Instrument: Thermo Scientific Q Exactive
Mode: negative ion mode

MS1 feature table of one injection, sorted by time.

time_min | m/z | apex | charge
2.78 | 162.042 | 3.5e4 | -
2.79 | 92.034 | 3.9e5 | -
2.79 | 174.992 | 8.0e4 | -
2.79 | 102.020 | 5.2e4 | -
2.79 | 158.910 | 3.7e4 | -
2.79 | 156.965 | 3.7e4 | -
2.80 | 141.070 | 3.2e5 | -
2.80 | 157.872 | 2.0e5 | -
2.80 | 146.908 | 2.0e5 | -
2.80 | 221.800 | 8.8e4 | -
2.80 | 134.915 | 5.9e4 | -
2.80 | 127.997 | 5.9e4 | -
2.80 | 132.917 | 5.3e4 | -
2.80 | 203.023 | 4.7e4 | -
2.80 | 125.945 | 4.7e4 | -
2.82 | 124.905 | 6.1e4 | -
2.82 | 224.803 | 5.7e4 | -
2.82 | 222.937 | 5.1e4 | -
2.83 | 179.038 | 1.7e5 | -
2.83 | 115.021 | 8.7e4 | -
2.83 | 159.869 | 8.1e4 | -
2.83 | 223.798 | 7.7e4 | -
2.83 | 105.046 | 4.2e4 | -
2.84 | 171.103 | 2.6e5 | -
2.84 | 157.871 | 1.1e5 | -
2.84 | 305.023 | 4.8e4 | -
2.84 | 225.796 | 4.6e4 | -
2.84 | 105.955 | 4.6e4 | -
2.84 | 180.926 | 4.5e4 | -
2.85 | 148.906 | 8.9e4 | -
2.85 | 182.920 | 5.1e4 | -
2.85 | 122.035 | 4.4e4 | -
2.86 | 180.923 | 2.9e5 | -
2.86 | 164.042 | 1.3e5 | -
2.86 | 217.999 | 8.0e4 | -
2.86 | 118.005 | 3.9e4 | -
2.87 | 223.020 | 3.9e5 | -
2.87 | 138.860 | 2.1e5 | -
2.87 | 156.912 | 8.6e4 | -
2.87 | 253.031 | 7.6e4 | -
